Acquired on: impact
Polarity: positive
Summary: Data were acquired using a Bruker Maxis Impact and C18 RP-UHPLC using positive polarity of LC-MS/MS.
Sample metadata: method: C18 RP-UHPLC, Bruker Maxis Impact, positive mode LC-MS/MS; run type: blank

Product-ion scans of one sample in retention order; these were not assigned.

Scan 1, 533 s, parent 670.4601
670.4575 (100); 175.1337 (2); 283.2638 (2); 563.3804 (2)

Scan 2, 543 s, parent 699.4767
699.4771 (100); 90.9764 (5)

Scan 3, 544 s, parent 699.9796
699.9792 (100); 389.2502 (4); 698.4560 (4); 621.4147 (4)

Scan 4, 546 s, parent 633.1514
633.1525 (100); 357.0692 (23); 356.0709 (8); 373.1026 (7); 223.0638 (6); 300.0629 (6); 630.4305 (5); 225.0439 (5); 358.0605 (4); 286.0092 (4)

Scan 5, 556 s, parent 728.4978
728.4982 (100); 727.4591 (4)

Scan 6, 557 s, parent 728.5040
728.4991 (100); 117.0931 (3); 724.8117 (3)
